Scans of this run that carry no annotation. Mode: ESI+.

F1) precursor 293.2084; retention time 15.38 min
          mz           RA
-------------------------
     57.0640           40
    123.0900           35
    124.0421           29
    156.9561           14
    161.0771           57
    165.0571           24
    171.1280           12
    175.0550           12
    203.0740           50
    221.0271          100

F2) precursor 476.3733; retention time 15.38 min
          mz           RA
-------------------------
     91.0561           18
    149.0701           52
    166.9790           59
    221.1021           78
    225.0220           90
    239.0591          100
    295.0911           81
    298.9831           99
    313.0740           20
    369.1350           79

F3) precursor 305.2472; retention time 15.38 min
          mz           RA
-------------------------
     57.0531            3
     68.9630           48
     70.9831            4
     83.0790            5
     98.9940            4
    111.0790          100
    113.0360            6
    175.0410            4
    199.1790            5
    276.0560            4

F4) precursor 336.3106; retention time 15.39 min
          mz           RA
-------------------------
     56.9170           38
     71.0151           28
     81.1161           11
     85.0800           28
     89.0751           85
    107.1400           11
    133.1010           20
    151.0410          100
    301.2570            9
    319.2321            9

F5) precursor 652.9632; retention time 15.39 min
          mz           RA
-------------------------
    384.9230           21
    398.8210           16
    427.0290           33
    468.8630           61
    510.8481           83
    525.9290           46
    552.6210           18
    553.0200          100
    584.9661           32
    635.1801           19

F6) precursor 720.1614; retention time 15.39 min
          mz           RA
-------------------------
     87.0631           12
    111.0380           12
    149.0040           27
    153.0401           17
    181.1571           16
    184.0640           69
    196.1100           86
    197.9130           58
    224.1651          100
    703.2310           16

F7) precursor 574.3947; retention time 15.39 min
          mz           RA
-------------------------
     71.0830           40
     72.9950          100
     89.0630           36
    119.0360           29
    121.1090           27
    133.0220           58
    166.1000           29
    291.1660           46
    292.1900           70
    530.2970           45

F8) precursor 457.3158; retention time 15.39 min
          mz           RA
-------------------------
     95.1230           25
    117.0360          100
    119.1070           30
    120.9900           25
    123.0670           25
    245.1610           29
    263.2250           24
    337.3610           89
    379.3170           44
    439.3240           31

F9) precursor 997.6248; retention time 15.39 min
          mz           RA
-------------------------
     86.1120           13
    122.9500           10
    184.0610           87
    366.8020            9
    455.2520           10
    461.0341           11
    502.6710           23
    520.4291          100
    585.8500           11
    647.6561            9

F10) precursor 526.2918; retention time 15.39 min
          mz           RA
-------------------------
     57.0511           25
     71.0110           50
     85.0790           30
     89.0341           96
    133.0921          100
    177.0920           39
    221.1120           11
    327.2350           37
    385.3000           26
    509.4410           42

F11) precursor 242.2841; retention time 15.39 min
          mz           RA
-------------------------
     40.9201            2
     42.9460            8
     54.9991            1
     56.9271          100
     71.0490           55
     85.1141           28

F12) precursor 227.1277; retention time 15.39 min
          mz           RA
-------------------------
     54.9781          100
     57.0101           13
     68.9711           10
     72.9710           19
     83.0841           52
     95.0981            9
    121.0770           12
    185.1131            7
    209.1510            7
    227.1301           59

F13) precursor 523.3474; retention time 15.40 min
          mz           RA
-------------------------
    104.1171           66
    106.0760           12
    168.0260            4
    184.0430          100
    185.0741           45
    186.1100           43
    187.1301            9
    461.1390            2
    462.2271           27
    505.3460           25

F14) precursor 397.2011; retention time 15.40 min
          mz           RA
-------------------------
     57.0271           24
     71.0151           52
     89.0841           71
    119.1490           13
    121.0950          100
    133.0760           35
    165.0621           71
    209.0890           16
    247.2061           12
    271.1270           46

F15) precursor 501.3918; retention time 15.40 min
          mz           RA
-------------------------
     74.0511            8
     97.0141            8
    243.0790            9
    338.3410            8
    343.1860           23
    359.2080            8
    440.2841           18
    455.3640            5
    457.2161           10
    458.2671          100

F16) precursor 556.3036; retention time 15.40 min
          mz           RA
-------------------------
     87.0751            3
     89.0291           90
    131.0700            3
    133.0990          100
    177.1250           33
    221.1370            6
    283.1140            7
    327.2111            7
    371.2210           60
    415.2891           14

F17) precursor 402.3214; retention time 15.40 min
          mz           RA
-------------------------
     98.9850          100
    127.0981           32
    148.9321           13
    221.0231           32
    225.1700           64
    239.1340           36
    283.2830           32
    295.0920           35
    298.9950           16
    313.1140           13

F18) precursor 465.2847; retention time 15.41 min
          mz           RA
-------------------------
     57.0121           11
    149.0840           13
    184.0650           19
    195.0750           28
    308.2210           16
    325.2560           15
    353.2500           18
    364.3190           32
    365.3300          100
    447.2971           11

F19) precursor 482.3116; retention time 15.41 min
          mz           RA
-------------------------
     71.0540            4
     86.0630            7
     89.0530            8
    104.1291           82
    133.0480            7
    184.0650          100
    283.1310            5
    299.2170            4
    464.3720           16
    465.3930            6

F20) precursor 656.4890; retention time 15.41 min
          mz           RA
-------------------------
    119.0431           52
    120.0000           12
    133.1190           16
    136.0471           10
    242.2480          100
    243.2410           83
    544.8771           11
    579.2590           10
    639.4811           11
    639.9750           13

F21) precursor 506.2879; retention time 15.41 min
          mz           RA
-------------------------
    112.9911            1
    122.9781          100
    365.1790            1
    366.2860           14
    411.2231           23

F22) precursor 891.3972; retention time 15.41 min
          mz           RA
-------------------------
    182.9990           21
    183.9471           28
    242.2741          100
    311.9930           17
    461.1470           35
    461.5190           31
    473.3610           19
    770.8931           21
    792.3480           25
    831.4471           23

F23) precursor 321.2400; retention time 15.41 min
          mz           RA
-------------------------
     56.9461           17
     81.0691           10
     83.0090            8
     95.1111           14
     98.9710          100
    109.0720           13
    123.1220           13
    211.0450           14
    267.1020           64
    305.2100           21

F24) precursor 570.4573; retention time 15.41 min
          mz           RA
-------------------------
     71.0871            8
     85.0591            6
     86.1030            5
     89.0640           20
    133.1181           21
    177.0540            8
    184.0320          100
    371.2670            4
    552.3801            7
    553.4581            8

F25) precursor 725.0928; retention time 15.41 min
          mz           RA
-------------------------
    121.1011           10
    146.9250           16
    149.0030            7
    164.9411           12
    166.9951           70
    184.1920           13
    186.9800          100
    216.1001           11
    476.4341            8
    647.1061            8

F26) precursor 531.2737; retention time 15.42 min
          mz           RA
-------------------------
     72.9270            5
    104.0201           21
    119.0591          100
    133.0550           19
    184.1411            9
    223.1501           58
    390.3701            6
    471.2751            5
    472.3040           23
    513.3140            6

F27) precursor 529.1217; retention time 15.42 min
          mz           RA
-------------------------
     86.0671            5
     89.0390            6
    104.1141           84
    133.0220            8
    165.0340            3
    184.0551          100
    291.2110            3
    346.3141            4
    388.3210           20
    511.4490           18

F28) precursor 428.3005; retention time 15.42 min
          mz           RA
-------------------------
     57.0360           13
     71.0891           21
     85.0451           14
    121.0640           14
    139.1180           29
    140.0791           15
    185.0580           28
    186.1080           19
    203.0771          100
    204.0641           69

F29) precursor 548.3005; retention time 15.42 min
          mz           RA
-------------------------
     88.9960            4
    119.1131           66
    120.1140            4
    133.0871           12
    184.0260          100
    185.0220           28
    186.0380           14
    223.1550            5
    405.1750            3
    531.2590           10

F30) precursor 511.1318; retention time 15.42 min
          mz           RA
-------------------------
    104.0450           39
    184.0440           22
    281.1680           51
    339.1760           47
    354.9651           22
    356.9841           26
    384.7140          100
    385.1290           22
    426.9830           27
    493.1541           38

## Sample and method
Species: Homo sapiens
Acquired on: Orbitrap Eclipse
Preparation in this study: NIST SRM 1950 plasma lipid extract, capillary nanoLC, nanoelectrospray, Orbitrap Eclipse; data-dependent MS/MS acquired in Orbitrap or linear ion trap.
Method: MS/MS in quadrupole linear ion trap
Material: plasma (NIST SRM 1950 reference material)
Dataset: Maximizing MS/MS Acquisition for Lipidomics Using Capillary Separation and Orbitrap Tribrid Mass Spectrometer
